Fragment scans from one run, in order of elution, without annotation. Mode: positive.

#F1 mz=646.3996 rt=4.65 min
[646.3995|86;471.3723|87;470.3676|426;469.3649|999;199.0216|136;165.0918|43]

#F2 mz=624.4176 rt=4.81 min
[622.0291|999;558.0166|76;540.0056|162;477.9911|67;475.9943|50;393.9696|56;165.0915|330]

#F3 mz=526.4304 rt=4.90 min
[524.3736|111;506.3526|78;354.2982|50;342.2770|47;341.3059|194;327.1986|83;283.1662|57;282.2776|54;258.1076|83;240.1480|71;239.1438|114;231.2214|95;195.1311|92;185.1316|78;185.0780|111;184.0744|999;177.1124|301;172.1109|90;152.0839|83;152.0520|71;135.1127|78;133.0862|187;126.0057|71;124.9979|99;116.9576|99;109.1023|92;104.1048|268;95.0841|76;89.0638|95]

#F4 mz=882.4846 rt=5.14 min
[882.4913|279;880.4194|64;842.5390|51;784.5765|53;782.5543|49;782.4990|55;680.4239|70;641.9980|64;639.4643|51;613.4861|89;603.2111|70;542.1817|68;499.2036|53;454.1021|66;401.2180|68;337.2863|68;323.1935|83;313.2739|64;307.9865|68;307.0211|72;306.9799|98;305.9814|999;305.9316|74;303.9856|98;289.9820|102;283.9937|87;283.0265|45;268.0072|47;265.2754|83;246.9028|64;184.0740|102;146.9839|51;131.0878|72;110.1072|68;104.1075|125;86.0989|125]

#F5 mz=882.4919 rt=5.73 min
[882.4857|330;880.4898|51;879.5089|69;811.6088|93;810.5582|60;783.5690|73;769.6036|69;628.2319|75;603.5217|62;564.2500|71;553.2472|44;491.4879|77;376.2115|73;375.1423|66;322.0120|60;307.9841|213;306.9825|301;305.9807|999;305.9250|66;295.9875|102;288.9856|137;283.9986|77;283.0216|47;269.0083|104;261.1849|73;242.8990|66;210.7968|71;184.0681|120;122.1087|100;104.1062|217]

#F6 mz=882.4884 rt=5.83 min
[882.4963|288;752.5542|41;721.4585|56;628.5175|51;578.5596|66;565.2691|51;504.3374|48;356.0157|63;307.9874|48;306.9820|224;305.9811|999;305.3174|67;303.9819|89;298.8246|51;285.0087|94;283.9996|118;268.9989|53;268.0024|51;241.1552|61;199.1491|49;146.9837|109;105.1113|46;104.1105|59;95.0880|54]

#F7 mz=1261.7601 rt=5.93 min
[782.5676|46;573.5251|40;572.5198|66;367.1433|165;366.1395|999;205.0903|109;204.0871|856;187.0781|43;186.0763|403;168.0661|56;144.0665|66;138.0581|70]

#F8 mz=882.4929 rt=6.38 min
[882.4901|192;880.4845|63;798.5653|65;782.5662|65;757.5974|55;723.5162|72;669.4202|70;627.5275|52;626.2465|109;624.2917|46;577.5180|122;563.2482|65;558.5273|65;549.1826|57;529.3451|55;525.2342|65;444.2938|57;411.2519|55;322.0074|41;306.9799|70;305.9820|999;299.1964|63;284.9998|76;283.0202|57;269.0067|50;267.9997|41;246.9043|81;239.2477|65;238.2569|61;189.1196|55;171.1174|55;146.9843|98;119.0844|59;109.1044|55;104.1091|67]

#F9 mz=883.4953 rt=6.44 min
[883.4922|268;879.4683|66;809.6102|60;795.4956|62;780.5034|73;752.5434|48;684.5232|62;662.4314|64;653.4413|46;626.5316|64;595.4694|60;585.3807|81;581.7968|97;577.5178|50;541.3334|73;504.3579|60;354.1017|72;322.2332|64;307.9867|99;306.9781|139;305.9798|999;305.9425|103;303.9835|105;289.9916|67;287.2079|62;283.9988|48;283.1710|46;246.9067|70;242.9178|58;239.1614|66;188.1104|75;135.0132|75;104.1070|153]

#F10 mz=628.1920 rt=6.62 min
[430.0886|68;429.0895|52;374.0806|79;373.0825|184;372.1025|74;371.1003|233;361.0244|110;360.0306|133;359.0293|291;358.0662|51;357.0684|204;356.0698|286;355.0706|999;341.0169|65;331.1072|61;304.0194|52;303.0203|200;301.0612|91;300.0638|205;299.0625|470;297.0842|55;287.0055|75;286.0083|86;285.0092|270;282.0496|50;281.0529|140;266.9984|117;226.0429|79;225.0443|428;224.0646|160;223.0644|578;207.0313|56;169.0516|70;168.0582|50;167.0554|110;149.0483|52]

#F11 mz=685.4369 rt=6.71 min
[685.4302|999;682.4793|48;682.3836|72;625.3726|68;609.3948|82;552.3247|68;551.3304|68;497.2758|55;495.2547|87;487.2962|51;440.2023|53;391.1859|72;385.1401|92;311.3179|75;300.2904|113;282.2790|60;281.1087|101;259.1616|75;252.1884|77;202.1191|75;196.0753|82;189.1086|84;184.0751|70;183.1347|77;175.1359|84;151.0298|72;141.1508|72;117.0874|63]

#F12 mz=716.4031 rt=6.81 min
[713.4789|52;699.3662|62;627.5242|43;577.5109|49;576.4872|51;575.5037|210;564.2914|41;501.3159|45;429.2787|42;413.2219|79;377.2285|43;305.1805|41;303.1819|165;285.1689|71;271.1409|56;269.1247|54;241.1192|41;238.0996|46;237.0987|86;190.1233|42;185.0272|47;184.0728|230;181.1011|103;176.1529|42;175.1342|56;171.0517|70;171.0149|101;133.0650|139;129.0569|123;120.0893|179;119.0857|999;111.0459|126;111.0307|72]

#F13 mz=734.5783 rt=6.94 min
[575.5068|50;573.5251|90;572.5190|201;556.5125|65;555.5154|270;554.5114|999;554.4158|51;537.5140|45;536.4999|153;518.4861|102;506.4918|58;447.2986|45;344.2869|63;318.3015|92;301.2941|57;301.1906|45;300.2885|390;284.2908|52;283.2823|117;282.2784|932;272.2579|148;271.2809|64;265.2531|134;264.2694|241;252.2660|126;217.1323|57;187.1149|59;185.0771|93;184.0732|538;175.1412|46;158.9199|50;139.1117|81;135.1159|107;135.0989|45;125.1021|47;121.1024|77]

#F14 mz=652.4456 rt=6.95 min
[437.3054|73;436.3014|287;435.3000|845;219.1569|178;218.1547|999;176.1068|49]

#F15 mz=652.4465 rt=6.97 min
[649.4911|41;636.4199|41;437.3000|64;436.3031|251;435.3005|939;368.3813|41;300.2876|44;265.2648|64;219.1563|179;218.1546|999;101.0689|41]

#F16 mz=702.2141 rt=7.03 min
[445.1210|72;431.0882|64;430.0899|111;429.0847|211;415.0352|77;373.0833|164;372.0995|64;371.1005|277;361.0289|107;360.0289|174;359.0297|536;357.0701|156;356.0710|235;355.0697|999;342.0137|59;341.0139|150;303.0206|87;301.0574|127;300.0617|121;299.0637|597;297.0827|109;287.0076|49;285.0086|245;281.0522|176;268.9796|59;267.0000|66;227.0370|63;225.0431|289;224.0641|85;223.0631|398;184.0741|108;167.0569|162;149.0460|67]

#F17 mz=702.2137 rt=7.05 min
[446.1226|48;445.1202|92;431.0852|58;430.0878|135;429.0869|177;374.0790|83;373.0816|157;372.1017|70;371.1001|254;361.0280|98;360.0302|201;359.0287|599;358.0678|49;357.0677|245;356.0711|292;355.0705|999;341.0180|165;304.0186|67;303.0206|150;301.0608|74;300.0620|126;299.0621|614;297.0823|136;286.0093|71;285.0097|319;281.0531|123;268.9778|51;267.0014|93;239.0940|64;226.0447|60;225.0440|352;224.0635|114;223.0645|657;168.0541|54;167.0559|186;149.0471|71]

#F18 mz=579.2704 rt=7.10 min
[287.0124|81;279.2821|98;278.2548|81;226.2523|87;182.1498|114;166.9132|95;164.9203|999;142.9392|288;142.9174|125;137.1318|84;92.0656|117]

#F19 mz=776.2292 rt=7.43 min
[688.9909|127;504.1081|120;431.0799|124;429.0924|267;416.0396|106;374.0763|213;373.0785|253;372.1013|103;371.1012|291;361.0295|103;360.0277|202;359.0298|488;357.0690|127;356.0706|368;355.0705|999;354.9952|106;344.0145|98;341.0233|220;304.0193|152;303.0226|115;300.0659|178;299.0621|814;297.0842|141;286.9998|120;286.0080|127;285.0107|310;283.0454|106;281.0502|361;268.9775|110;266.9990|220;226.0397|110;225.0428|338;223.0640|434;184.0728|129;169.0529|120;167.0579|289]

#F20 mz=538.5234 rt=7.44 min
[536.5947|92;502.2618|52;310.3123|68;300.3044|50;299.3037|127;284.2849|42;283.2815|295;282.2785|999;282.2109|83;281.2972|132;280.2765|43;265.2712|243;264.2689|789;254.2538|99;253.2650|66;252.2699|243;237.2421|57;236.2293|42;210.1500|59;185.1291|59;182.1525|52;177.1136|55;129.0462|68;121.9197|64;105.0677|61;103.9683|57]

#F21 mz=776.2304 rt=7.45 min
[445.1196|91;431.0869|67;430.0927|68;429.0879|143;415.0408|84;375.0790|62;374.0847|74;373.0828|249;372.1032|150;371.1024|238;361.0290|90;360.0302|239;359.0295|516;357.0691|191;356.0706|233;355.0696|999;342.0182|75;341.0188|95;303.0211|55;301.0618|79;300.0640|149;299.0631|573;297.0841|139;287.0042|63;286.0114|114;285.0084|198;281.0518|106;267.0048|65;239.0930|90;225.0431|241;224.0634|68;223.0644|423;184.0746|74;168.0584|74;167.0553|235;149.0480|62]

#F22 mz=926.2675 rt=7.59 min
[505.1136|74;447.1167|107;445.1179|92;431.0793|114;430.0861|150;429.0909|103;415.0449|118;374.0818|148;373.0849|217;372.1027|121;371.0949|206;361.0161|94;359.0616|156;359.0273|313;357.0725|197;357.0403|89;356.0688|259;355.0718|999;342.0132|98;303.0098|114;300.0620|148;299.0655|190;297.0855|118;285.0051|112;281.0526|103;269.0025|72;267.0024|89;239.0978|141;225.0462|203;223.0624|105;219.1945|78;208.0395|72;175.8202|72;169.0582|72;167.0570|215;147.0673|136]

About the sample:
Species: Mus musculus
MS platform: impact
Material: feces
Genotype: ApoE knockout
Project: ApoE-Knockout Mice Hypoxia Antibiotics
MassIVE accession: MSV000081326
